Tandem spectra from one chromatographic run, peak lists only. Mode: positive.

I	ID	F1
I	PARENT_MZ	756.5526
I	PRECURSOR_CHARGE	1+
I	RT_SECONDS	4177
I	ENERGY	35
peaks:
206.793,5508; 369.294,2629; 459.434,3560; 465.397,1660; 495.961,2834; 504.361,5776; 518.194,2817; 566.224,10000; 615.212,2686; 667.170,1560
706.768,3091; 710.064,7021; 731.614,7427; 738.973,1648

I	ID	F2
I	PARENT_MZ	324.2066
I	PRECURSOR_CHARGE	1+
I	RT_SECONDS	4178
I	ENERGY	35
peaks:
212.062,208; 268.162,10000

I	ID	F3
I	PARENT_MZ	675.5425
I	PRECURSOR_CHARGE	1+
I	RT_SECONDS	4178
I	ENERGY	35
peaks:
300.312,8433; 309.059,3157; 474.319,1085; 477.330,3716; 488.561,1534; 518.585,1874; 547.375,1664; 549.340,3574; 590.171,1670; 595.384,2629
619.674,1058; 632.330,10000; 633.068,1555; 638.811,4722; 657.013,6357; 657.770,8208; 658.685,7168; 660.055,4612

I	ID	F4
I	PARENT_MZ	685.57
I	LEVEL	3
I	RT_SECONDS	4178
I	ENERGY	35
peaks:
264.270,1503; 290.710,548; 336.705,811; 502.676,3516; 626.296,10000

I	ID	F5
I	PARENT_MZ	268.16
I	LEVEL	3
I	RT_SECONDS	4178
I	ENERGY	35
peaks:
212.026,10000; 252.132,524

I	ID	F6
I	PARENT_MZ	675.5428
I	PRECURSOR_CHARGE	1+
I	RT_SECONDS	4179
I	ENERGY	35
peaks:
216.769,996; 480.170,995; 519.473,988; 523.998,1100; 569.484,2029; 621.130,3757; 621.771,2063; 657.605,10000

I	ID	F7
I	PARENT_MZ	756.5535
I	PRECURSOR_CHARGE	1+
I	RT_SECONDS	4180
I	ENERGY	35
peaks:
413.504,2979; 472.142,2305; 473.429,3257; 485.404,5596; 585.146,5098; 598.751,3059; 604.398,2327; 615.748,10000; 640.569,7363; 743.589,2498

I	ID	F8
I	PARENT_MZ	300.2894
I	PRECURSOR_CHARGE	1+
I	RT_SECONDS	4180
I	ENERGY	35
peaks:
282.264,10000

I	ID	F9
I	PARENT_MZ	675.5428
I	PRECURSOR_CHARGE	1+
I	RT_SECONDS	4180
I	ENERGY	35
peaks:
276.246,908; 313.362,590; 468.165,398; 470.969,1013; 487.161,1022; 493.368,2817; 497.365,830; 556.479,3481; 559.612,1141; 562.134,1709
564.969,732; 584.396,1171; 591.803,1759; 623.169,591; 624.471,1716; 627.293,494; 632.152,508; 640.098,1357; 658.484,10000

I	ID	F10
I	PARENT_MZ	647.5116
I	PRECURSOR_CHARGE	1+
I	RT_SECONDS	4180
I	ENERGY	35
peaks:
184.133,10000; 340.762,1254; 399.179,285; 405.828,620; 413.160,1135; 428.846,380; 453.474,2130; 459.524,1035; 473.407,377; 512.614,2917
517.441,346; 541.630,681; 547.265,1494; 559.692,698; 570.641,440; 605.067,263; 611.189,1521; 617.439,1030; 620.063,665; 626.355,1493
629.501,7163; 630.307,1177

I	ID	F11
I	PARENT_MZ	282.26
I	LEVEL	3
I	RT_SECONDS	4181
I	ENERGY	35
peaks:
70.168,497; 92.966,507; 94.916,782; 96.955,392; 100.030,289; 108.925,989; 113.950,210; 120.895,1368; 135.078,1207; 149.025,524
185.229,572; 193.041,224; 252.272,8086; 254.444,308; 264.260,10000; 265.266,2344

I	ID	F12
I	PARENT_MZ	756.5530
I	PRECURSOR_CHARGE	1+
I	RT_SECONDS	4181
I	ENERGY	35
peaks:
576.975,3184; 593.994,5210; 615.521,10000; 620.488,9614; 738.590,7041

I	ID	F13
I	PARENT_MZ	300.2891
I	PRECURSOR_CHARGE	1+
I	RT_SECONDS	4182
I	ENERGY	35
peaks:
265.113,222; 282.279,10000

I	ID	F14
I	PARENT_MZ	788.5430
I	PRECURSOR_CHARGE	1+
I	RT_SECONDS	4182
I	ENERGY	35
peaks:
275.058,488; 467.805,3447; 601.281,1133; 603.525,1791; 604.562,3523; 605.635,10000; 643.065,639; 653.579,951

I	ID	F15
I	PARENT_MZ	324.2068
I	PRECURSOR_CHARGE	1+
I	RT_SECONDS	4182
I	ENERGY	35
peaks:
212.045,312; 268.138,10000

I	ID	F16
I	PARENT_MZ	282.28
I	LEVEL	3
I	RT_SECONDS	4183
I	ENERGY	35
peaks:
95.020,468; 97.062,212; 99.012,388; 111.142,614; 120.962,496; 125.439,250; 135.012,478; 137.963,271; 149.082,332; 151.112,244
154.777,267; 163.126,641; 165.304,320; 195.115,306; 211.137,348; 212.165,607; 221.113,350; 236.491,202; 239.122,404; 247.490,469
252.303,6260; 264.269,10000; 265.310,1895

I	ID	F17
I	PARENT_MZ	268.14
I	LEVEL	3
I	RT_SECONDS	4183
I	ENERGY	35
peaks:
212.039,10000; 252.225,617

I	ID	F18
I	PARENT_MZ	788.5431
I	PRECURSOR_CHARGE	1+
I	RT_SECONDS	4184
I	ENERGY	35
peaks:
602.983,558; 603.595,10000

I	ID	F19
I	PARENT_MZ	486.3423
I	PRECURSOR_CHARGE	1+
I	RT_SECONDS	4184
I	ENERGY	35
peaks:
450.381,970; 468.382,10000

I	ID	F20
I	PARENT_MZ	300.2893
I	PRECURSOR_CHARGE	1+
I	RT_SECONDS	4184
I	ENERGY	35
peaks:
265.204,273; 282.278,10000; 283.300,226

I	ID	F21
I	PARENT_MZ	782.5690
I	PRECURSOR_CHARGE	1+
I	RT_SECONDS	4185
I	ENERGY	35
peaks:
369.820,1493; 377.449,1089; 393.879,753; 507.473,1147; 522.574,2413; 746.550,1691; 761.211,10000; 764.932,3474

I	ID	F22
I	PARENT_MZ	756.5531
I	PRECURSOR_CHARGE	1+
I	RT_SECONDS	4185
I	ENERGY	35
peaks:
333.393,1614; 471.280,1069; 509.426,3267; 511.086,10000; 517.993,2173; 519.209,3652; 528.484,1874; 565.031,880; 567.439,723; 572.433,3184
573.296,2632; 595.081,958; 610.630,2710; 628.564,651; 636.425,2888; 641.674,2213; 666.650,3967; 713.411,2415; 740.294,958

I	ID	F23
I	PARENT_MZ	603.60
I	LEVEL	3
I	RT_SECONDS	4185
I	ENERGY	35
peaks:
191.034,2216; 205.038,1765; 213.376,1497; 216.735,1100; 221.159,2249; 245.311,4844; 247.249,2134; 249.348,920; 263.281,6919; 265.365,10000
267.464,1044; 319.371,6963; 321.462,1047; 341.397,8379; 358.086,2155; 387.231,2065; 435.174,2136; 449.307,2947; 473.783,2588; 529.880,1768
532.197,4299; 547.772,1770

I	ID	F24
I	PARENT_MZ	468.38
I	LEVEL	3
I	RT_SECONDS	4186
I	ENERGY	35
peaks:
307.323,452; 324.182,397; 336.337,253; 402.481,1119; 432.446,375; 450.333,10000

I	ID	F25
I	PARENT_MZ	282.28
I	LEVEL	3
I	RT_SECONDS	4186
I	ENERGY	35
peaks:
93.128,309; 94.966,356; 107.000,528; 110.903,761; 121.056,294; 135.164,292; 169.056,302; 184.282,407; 193.296,237; 210.733,517
238.019,284; 252.382,8350; 253.825,461; 264.283,10000; 265.339,1582

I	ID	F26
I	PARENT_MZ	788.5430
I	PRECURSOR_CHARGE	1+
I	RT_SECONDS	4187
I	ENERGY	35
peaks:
603.602,10000

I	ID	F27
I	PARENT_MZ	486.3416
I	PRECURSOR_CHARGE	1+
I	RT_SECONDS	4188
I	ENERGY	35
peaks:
450.268,701; 468.383,10000

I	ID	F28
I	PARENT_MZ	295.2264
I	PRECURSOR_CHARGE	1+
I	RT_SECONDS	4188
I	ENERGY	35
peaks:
171.047,247; 211.103,330; 225.107,286; 237.211,357; 241.272,375; 253.289,280; 277.196,10000

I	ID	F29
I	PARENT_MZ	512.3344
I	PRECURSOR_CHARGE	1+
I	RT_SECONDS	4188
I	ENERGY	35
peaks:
184.001,1287; 240.022,370; 241.230,460; 258.193,540; 296.191,275; 357.758,400; 416.664,549; 494.378,10000; 495.054,261

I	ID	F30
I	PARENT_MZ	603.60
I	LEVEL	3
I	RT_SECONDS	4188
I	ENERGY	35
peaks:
175.277,297; 182.631,295; 203.186,697; 213.245,750; 235.312,515; 242.814,652; 245.116,296; 247.554,1814; 263.388,6372; 265.167,10000
267.042,2847; 319.248,1277; 321.568,2336; 323.330,1061; 441.488,1282; 529.670,2114

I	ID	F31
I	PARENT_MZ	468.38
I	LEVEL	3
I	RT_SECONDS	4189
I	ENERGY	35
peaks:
307.424,515; 324.295,256; 402.411,1393; 432.512,417; 450.422,10000

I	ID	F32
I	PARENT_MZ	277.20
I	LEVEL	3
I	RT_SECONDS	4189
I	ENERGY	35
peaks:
80.951,524; 121.267,1539; 122.907,1198; 123.691,2166; 132.895,576; 149.249,473; 161.114,1736; 165.008,2444; 170.956,2080; 173.193,1068
174.915,1716; 181.062,3232; 191.221,801; 193.100,1324; 195.057,628; 196.876,1403; 207.332,1147; 217.388,4102; 219.479,671; 235.448,703
241.291,4597; 249.156,1047; 258.841,3679; 259.474,10000

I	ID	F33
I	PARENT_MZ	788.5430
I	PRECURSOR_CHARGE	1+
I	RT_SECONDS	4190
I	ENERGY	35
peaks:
602.938,342; 603.614,10000

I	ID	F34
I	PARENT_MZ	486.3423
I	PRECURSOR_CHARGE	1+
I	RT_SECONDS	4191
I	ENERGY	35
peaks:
450.388,639; 468.414,10000

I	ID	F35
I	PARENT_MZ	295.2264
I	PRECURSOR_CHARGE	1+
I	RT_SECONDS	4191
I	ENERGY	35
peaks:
125.026,282; 185.105,259; 193.154,235; 211.200,902; 224.991,529; 241.251,393; 254.971,226; 259.052,603; 275.067,294; 277.237,10000

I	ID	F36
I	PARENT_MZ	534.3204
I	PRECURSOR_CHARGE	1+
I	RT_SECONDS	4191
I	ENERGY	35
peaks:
183.994,1943; 250.909,234; 282.156,404; 345.401,359; 351.392,240; 422.259,302; 478.007,236; 484.715,283; 490.460,231; 498.448,872
516.433,10000; 517.664,219; 524.368,310; 525.758,351

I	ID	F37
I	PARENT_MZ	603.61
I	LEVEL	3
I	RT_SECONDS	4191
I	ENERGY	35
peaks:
217.392,3142; 224.888,2595; 265.083,10000; 355.078,2598; 552.992,2722

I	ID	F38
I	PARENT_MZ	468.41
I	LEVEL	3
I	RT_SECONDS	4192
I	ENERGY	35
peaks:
307.313,462; 402.403,1376; 432.293,410; 450.424,10000

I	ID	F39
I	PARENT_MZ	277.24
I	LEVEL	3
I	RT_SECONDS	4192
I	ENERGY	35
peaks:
107.069,1068; 123.052,537; 126.783,1050; 131.090,1896; 135.121,1594; 140.786,1444; 146.826,858; 149.054,1240; 151.137,2024; 153.163,3105
159.073,576; 160.975,715; 163.137,1743; 169.221,1144; 171.081,330; 173.166,2683; 175.018,645; 178.918,467; 181.099,645; 185.089,2219
187.333,347; 189.041,1122; 193.314,286; 194.999,918; 199.096,2218; 207.116,4011; 217.203,643; 219.124,1959; 221.309,877; 231.062,359
233.418,989; 235.401,1548; 238.830,360; 241.088,6196; 259.163,10000

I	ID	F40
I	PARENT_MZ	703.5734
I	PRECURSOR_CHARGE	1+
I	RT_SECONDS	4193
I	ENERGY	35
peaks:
341.198,634; 617.596,1921; 627.799,340; 630.373,371; 685.572,10000; 686.463,9395

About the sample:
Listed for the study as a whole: food metagenome, blank sample
Mass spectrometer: LTQ-FT (Thermo Fisher Scientific)
Sample: organism: food metagenome; food: Bread
Title: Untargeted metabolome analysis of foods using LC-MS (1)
